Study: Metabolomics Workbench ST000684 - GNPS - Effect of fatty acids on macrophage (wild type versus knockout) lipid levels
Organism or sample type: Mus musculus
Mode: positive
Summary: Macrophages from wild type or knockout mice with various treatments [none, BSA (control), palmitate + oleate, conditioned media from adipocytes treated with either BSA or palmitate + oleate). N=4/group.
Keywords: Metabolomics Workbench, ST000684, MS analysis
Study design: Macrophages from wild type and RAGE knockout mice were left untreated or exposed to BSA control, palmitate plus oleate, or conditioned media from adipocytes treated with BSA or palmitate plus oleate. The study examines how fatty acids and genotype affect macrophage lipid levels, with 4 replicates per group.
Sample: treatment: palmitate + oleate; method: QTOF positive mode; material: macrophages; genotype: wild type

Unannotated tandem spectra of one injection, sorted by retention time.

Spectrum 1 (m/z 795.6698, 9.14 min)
mz,intensity
654.5520,999
735.4186,161
59.0638,155
737.4886,149
737.5844,145
653.5653,125
132.1388,111
610.5627,110
778.7788,99
517.4661,96
197.0773,92
235.0959,83
88.1153,83
517.9811,81
777.7452,62
763.5810,61
735.5110,60
413.2698,57
446.9921,56
605.5321,55
793.1721,50
778.5720,50
753.5071,37
746.6883,36
718.6024,36
236.1034,34
654.6265,34
318.1691,32

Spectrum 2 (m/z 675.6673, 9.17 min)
mz,intensity
640.6271,999
360.3513,340
675.6649,107
658.6391,51

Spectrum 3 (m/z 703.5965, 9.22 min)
mz,intensity
184.0725,999
255.2095,155
605.5391,119
447.3577,68
685.5745,68
343.2622,57
559.4728,52
340.2988,51
640.6392,51
257.2229,46
686.5872,45
657.6469,44
344.2590,42
701.4508,42
339.2933,40
559.4429,39

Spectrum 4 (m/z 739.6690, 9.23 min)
mz,intensity
739.6737,999
680.6187,526
681.6229,328
59.0628,53
721.6749,43
704.5787,43
599.5123,37
704.6048,35
690.6373,32
80.9469,27
598.4947,26
681.6768,26
624.5179,24
679.6277,24
679.5981,23
722.6923,20
690.6910,19
432.2702,17
638.6711,16
624.4799,15
704.6761,15
102.1296,14
181.0021,13
704.7426,12
686.7277,12
680.4914,12
672.6774,12
658.5992,12

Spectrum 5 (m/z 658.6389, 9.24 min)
mz,intensity
640.6295,999
658.6463,194
360.3527,166

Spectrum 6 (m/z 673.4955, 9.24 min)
mz,intensity
638.6151,999
358.3380,114
656.6292,34
639.6274,25

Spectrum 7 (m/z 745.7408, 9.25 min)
mz,intensity
745.7399,999
88.1130,535
604.5394,307
630.5369,66
88.0767,57
605.5488,39
641.6409,37
679.5838,21
671.6525,21
728.5797,18
630.5670,17
679.6215,16
680.6273,14
728.6349,11
727.7208,11

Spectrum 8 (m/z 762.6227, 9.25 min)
mz,intensity
680.6226,999
762.6157,628
577.5209,320
702.6053,60
184.0747,26
343.2585,24

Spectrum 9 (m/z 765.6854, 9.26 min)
mz,intensity
680.6202,999
765.6851,392
580.5350,321
703.6072,101
683.6224,63
664.6508,52
624.4911,46
59.0636,38
579.5399,31
102.1274,25
343.2612,24
705.6327,24

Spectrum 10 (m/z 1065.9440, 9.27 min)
mz,intensity
391.2832,999
640.6307,709
675.6703,235
924.8098,123
149.0222,118
1048.9729,80
279.1636,63
658.6433,43
408.3073,41
360.3558,37
924.8517,35

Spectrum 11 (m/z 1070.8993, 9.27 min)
mz,intensity
1070.8921,999
680.6196,704
413.2655,583
1034.9425,75
663.4550,29
1034.8984,18
681.6323,15

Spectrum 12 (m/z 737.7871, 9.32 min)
mz,intensity
737.7809,999
702.5814,386
102.1280,277
636.6670,206
579.5359,95
432.2850,95
720.5845,71
684.5657,67
431.2820,58
179.0004,57
618.6514,31
552.5071,26
180.0010,24
720.7036,23
59.0626,23
702.7039,17
268.2985,15
464.3821,13
88.1124,12
438.3693,12
719.6097,10
719.7067,10
434.2619,10
463.3810,8

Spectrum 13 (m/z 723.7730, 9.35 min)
mz,intensity
723.7659,999
663.4520,301
88.1126,223
688.6349,186
705.6869,110
608.5670,89
607.3948,75
625.5243,73
706.5031,67
636.6700,60
706.6589,52
674.6511,47
625.4964,36
495.2600,35
426.3987,34
656.6443,34
636.6489,32
425.3976,31
424.3896,31
603.5336,29
687.6943,27
706.6058,26
551.3079,26
59.0629,24
361.2773,24
705.7252,22
664.4866,22
687.6695,22

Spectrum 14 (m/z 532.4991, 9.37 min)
mz,intensity
123.1174,999
495.9555,624
124.1179,230
88.1172,194
341.3061,170
530.8070,159
515.4349,156
81.0671,134
69.0731,133

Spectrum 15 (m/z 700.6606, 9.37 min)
mz,intensity
700.6629,999
665.6169,243
602.5293,183
580.5340,167
683.6290,141
427.3959,59
627.5680,48
264.2708,43
682.5599,37
683.4891,37
627.6103,30
520.4995,30
215.1795,30
269.2333,26
447.4175,26
441.3422,25
427.3822,25
683.6789,24
537.5285,23
191.1770,22
189.1710,22
638.6317,20
175.1466,20
149.1327,20
537.4761,19
137.1365,17
371.3363,16
640.4681,15

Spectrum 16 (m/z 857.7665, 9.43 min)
mz,intensity
857.7540,999
601.5189,150
762.5091,50
839.7519,48
792.5641,37
774.5380,34
527.4809,17
313.2751,14
822.5969,12
545.5003,12
59.0634,10
551.5005,9
575.5073,8
759.6739,7
792.5262,7
773.7416,6
583.5061,5
522.2591,5
773.5447,5

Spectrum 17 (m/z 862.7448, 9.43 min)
mz,intensity
862.7438,999
589.4829,475
845.7234,469
549.4903,151
577.5207,117
563.4699,111
591.4999,105
551.5014,93
575.5071,47
617.5237,35
827.7105,32
277.2151,25
827.7770,21
743.6088,18
761.5975,14
207.9950,13
785.6914,13
590.4956,13
603.5135,13
465.3581,12
573.4886,11
775.5180,11
565.4901,11
802.4989,10
523.4920,10
846.7447,10

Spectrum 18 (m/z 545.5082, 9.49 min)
mz,intensity
545.5037,999
508.9552,62
123.1181,50
509.4521,29
472.4199,16
543.7641,15
527.5425,10
81.0714,9
124.1192,7
267.1670,5
135.0831,5

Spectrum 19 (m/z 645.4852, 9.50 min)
mz,intensity
645.4903,999
197.0823,195
627.6252,56
613.4720,39
627.4564,29
535.3727,23
486.4352,22
543.4736,19
441.2934,17
301.1314,17
628.4697,17
627.4882,16
147.1259,16
585.2731,16
563.3903,16
509.3472,15
203.1870,14
628.4520,12
275.1304,11
482.3940,11
221.1125,10
121.1006,9
59.0650,9
171.0669,9
109.1035,9
161.1306,8
627.6614,8
149.1361,8

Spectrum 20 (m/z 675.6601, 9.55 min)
mz,intensity
640.6257,999
675.6608,303
360.3511,129
577.5157,33
658.6373,29
616.1745,25
397.2935,22

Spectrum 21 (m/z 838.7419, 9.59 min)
mz,intensity
838.7512,999
551.5035,605
565.4852,370
653.5483,157
761.5025,132
773.5527,105
791.5608,85
547.4766,84
523.4763,45
821.7214,43
439.3448,33
821.7514,23
593.5322,21
577.5228,20
253.2152,20
521.2628,15
654.5527,12

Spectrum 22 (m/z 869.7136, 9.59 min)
mz,intensity
578.5250,999
552.5067,852
551.5039,473
577.5208,448
852.7773,304
834.7700,221
596.5255,29
684.6118,27
550.4871,21

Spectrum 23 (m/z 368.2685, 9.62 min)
mz,intensity
88.1129,999
368.2676,513
89.1161,406
90.1185,80
323.3096,58
199.9657,37
266.9734,23

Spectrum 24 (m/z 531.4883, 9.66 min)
mz,intensity
531.4880,999
123.1171,43
494.9415,36
495.4413,19
529.7936,5

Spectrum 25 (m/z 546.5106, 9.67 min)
mz,intensity
546.5116,999
123.1161,42
529.3738,36
509.9673,18
403.2402,9
544.7727,7
510.4753,7
511.3980,6
291.2407,6
473.4188,6
81.0689,5

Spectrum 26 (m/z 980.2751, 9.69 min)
mz,intensity
980.2778,999
429.0884,103
503.1090,77
355.0689,64
281.0509,62
341.0196,33
221.0836,27
415.0348,14
963.2628,14
207.0316,9
295.1004,8
369.1173,8
147.0666,6
945.8169,6

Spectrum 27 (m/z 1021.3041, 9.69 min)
mz,intensity
1021.3022,999
59.0633,23

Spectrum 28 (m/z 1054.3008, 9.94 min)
mz,intensity
1054.2991,999
355.0699,111
503.1059,54
429.0898,54
281.0501,46
221.0844,32
1037.2681,18
341.0213,16
295.1004,13
415.0392,12
577.1224,12
184.0717,9
369.1245,6
207.0315,6
147.0641,5

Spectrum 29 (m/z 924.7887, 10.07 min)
mz,intensity
924.7892,999
577.5188,110
467.3732,69
493.3863,49
509.3813,34
737.6464,25
483.3678,23
653.5577,22
578.5172,14
439.3781,14
766.6505,13
748.6391,13
576.5078,12
593.5193,11
579.5176,10
491.3760,10
463.3829,10
907.7913,9
747.6154,8
437.3596,8
625.5081,7
355.2832,7
575.4937,6
722.6386,6
449.3601,6
313.2683,5

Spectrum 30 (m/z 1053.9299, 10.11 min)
mz,intensity
1053.9325,999
184.0720,128
355.0726,29
281.0490,16
429.0992,12
769.6346,12
221.0829,11
1035.9470,11
826.7050,11
769.6616,9
503.0964,8
797.6664,8
713.4605,7
1002.8338,6
680.5552,6
769.6983,5
341.0167,5
429.0782,5

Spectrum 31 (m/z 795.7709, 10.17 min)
mz,intensity
552.5082,999
522.4614,945
521.4568,488
551.5057,439
524.4771,361
550.4894,294
523.4746,172
549.4897,97
722.6810,83
496.4466,54
313.2737,42
495.4417,32
578.5194,31
314.2791,28
778.7244,25
793.2079,23

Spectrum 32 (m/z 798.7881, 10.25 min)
mz,intensity
525.4771,999
524.4749,937
553.5086,815
552.5063,712
523.4720,494
551.5029,261
725.7015,42
239.2374,30
796.1968,26
240.2410,24

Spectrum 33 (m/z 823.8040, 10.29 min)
mz,intensity
550.4894,999
549.4857,776
578.5208,750
524.4742,699
552.5047,697
523.4703,554
551.5005,516
577.5175,498
806.7328,104
821.1275,55
239.2371,52
313.2744,39
265.2530,26
240.2410,26
211.2055,24
314.2783,23
237.2209,22

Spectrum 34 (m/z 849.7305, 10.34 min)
mz,intensity
576.5059,999
578.5205,975
550.4901,958
549.4865,773
575.5023,713
577.5173,710
604.5380,456
552.5080,340
551.5021,228
603.5352,226
832.7484,217
847.0623,62
313.2749,52
265.2534,50
237.2216,38
339.2902,37
239.2377,36
314.2784,28
266.2575,27
814.7358,26
340.2934,24

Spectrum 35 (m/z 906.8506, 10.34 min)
mz,intensity
906.8411,999
102.1288,544
60.0832,12
577.5120,11
74.0983,11

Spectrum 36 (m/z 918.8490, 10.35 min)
mz,intensity
918.8477,999
614.8972,909
613.8934,737
88.1136,516
615.8984,57
612.8836,48

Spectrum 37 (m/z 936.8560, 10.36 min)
mz,intensity
854.7206,999
637.5770,631
901.8245,596
591.5313,431
563.5393,267
603.5364,266
577.5201,265
663.5912,253
651.5551,222
919.8251,200
677.5684,194
625.5231,79
589.5546,79
339.2892,77
919.7789,71
551.5116,59
649.5253,50
663.5373,40
387.3104,34
413.3242,32
311.2347,29
313.2716,28
853.7310,26
623.5001,25
879.7518,24
855.7292,24
649.5058,23
265.2536,23

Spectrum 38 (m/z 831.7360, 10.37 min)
mz,intensity
831.7427,999
577.5177,298
575.5015,263
549.4885,195
551.5055,118
603.5397,51
813.7265,28
814.7497,15
547.7421,14
313.2692,14
501.4666,12
558.4991,10
265.2514,9
829.0653,9
239.2354,8
574.4774,7
263.2383,7
813.7568,7
547.4658,7
814.7039,6

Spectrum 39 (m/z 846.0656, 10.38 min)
mz,intensity
549.4971,999
577.5215,892
573.5059,601
575.4966,576
579.5288,500
523.4768,300
661.6122,281
573.4842,262
547.4760,256
828.7849,252
337.2656,241
578.5399,158
575.5291,157
551.5174,154
785.7356,122
579.5490,105
545.4502,102
184.0808,89
109.1058,68
551.4935,51
547.4512,51
478.2827,48
261.2138,35

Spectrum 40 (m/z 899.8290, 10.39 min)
mz,intensity
578.5225,999
626.5227,789
577.5188,645
882.7633,509
600.5070,381
625.5197,363
552.5065,359
551.5035,232
599.5035,193
287.2369,152
313.2705,152
601.5192,97
203.1794,94
269.2263,90
288.2402,82
314.2726,82
339.2898,78
270.2294,51
603.5345,45
896.9088,45
340.2924,44
864.7487,42
580.5375,42
204.1830,35
579.5320,30
598.4899,29
239.2367,22
295.2409,20

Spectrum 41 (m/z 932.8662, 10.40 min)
mz,intensity
932.8574,999
102.1279,297
675.5190,38
649.5114,22
674.5245,20
88.1134,18
648.4988,14
650.5109,13
929.7562,10
611.5321,10
915.7613,10
585.5316,9

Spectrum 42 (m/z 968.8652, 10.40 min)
mz,intensity
968.8570,999
88.1129,123
69.0458,12
909.3581,7
625.4748,5

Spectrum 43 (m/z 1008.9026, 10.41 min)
mz,intensity
1008.8889,999
102.1280,174
924.3268,86
973.8862,18
991.6985,16
603.5445,15
626.5229,14
664.4979,14
559.5140,14
842.7160,13
927.3467,13
924.2676,11
602.5116,11
991.8296,10
601.5358,10
653.5538,10
88.1124,8
879.7512,8
560.0238,8
841.7565,7
923.2594,7
601.4945,6
578.5199,6
1005.6862,6
551.4958,6
923.6970,6
924.3792,6
904.7407,6

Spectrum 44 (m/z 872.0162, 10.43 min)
mz,intensity
551.5008,999
599.5040,490
313.2755,108
287.2365,102
855.7508,94
269.2245,84
203.1791,63
603.5342,33
855.7042,33
575.4898,32

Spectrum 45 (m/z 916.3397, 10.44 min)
mz,intensity
916.3397,999
611.8796,813
612.8859,779
613.8925,474
610.8754,142
614.8972,73
913.4019,19

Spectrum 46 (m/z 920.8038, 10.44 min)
mz,intensity
615.8997,999
614.8964,688
616.9028,525
613.8920,196
102.1281,64
612.8889,35
88.1123,22

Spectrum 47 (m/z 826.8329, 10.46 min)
mz,intensity
553.5079,999
552.5058,967
551.5023,570
239.2370,46
240.2406,39
824.1394,30

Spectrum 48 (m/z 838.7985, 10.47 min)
mz,intensity
565.5082,999
564.5104,759
539.4971,618
579.5284,525
538.4942,513
578.5261,435
563.5034,247
553.5167,200
551.5005,182
537.4880,149
577.5198,145
552.5030,139
829.7227,116
653.5512,107
566.5217,53
567.5196,45
821.7642,45
549.4856,29
550.5065,28

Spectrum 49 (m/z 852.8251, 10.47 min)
mz,intensity
579.5244,999
578.5219,948
552.5063,715
553.5087,713
577.5188,490
551.5039,374
835.7679,67
850.0646,38
239.2374,35
240.2407,28
265.2536,23
266.2566,20

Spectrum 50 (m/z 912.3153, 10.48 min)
mz,intensity
830.7309,999
639.5922,638
912.3129,551
591.5313,408
877.8227,376
625.5312,338
551.4999,328
565.5470,318
613.5184,151
608.8729,107
829.7274,96
387.3122,88
895.8156,86
610.8750,82
607.8550,82
102.1278,81
612.8849,81
287.2312,79
895.7831,77
608.8434,71
609.8781,68
653.5635,60
611.8726,57
895.7577,56
313.2714,56
579.5334,55
639.5294,52
339.2888,52

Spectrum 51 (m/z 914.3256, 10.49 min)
mz,intensity
914.3253,999
610.8702,292
829.7332,254
609.8698,227
615.5363,194
611.8748,193
603.5398,86
612.8816,85
856.7550,74
613.9000,49
608.8577,46
592.5264,43
641.6040,42
612.9077,40
856.7253,37
879.8315,32
640.5848,31
593.5429,29
591.5256,29
577.5164,26
897.7512,26
896.8715,26
878.8644,25
870.7033,25
830.7725,25
566.5725,24
897.7855,24
552.5029,24
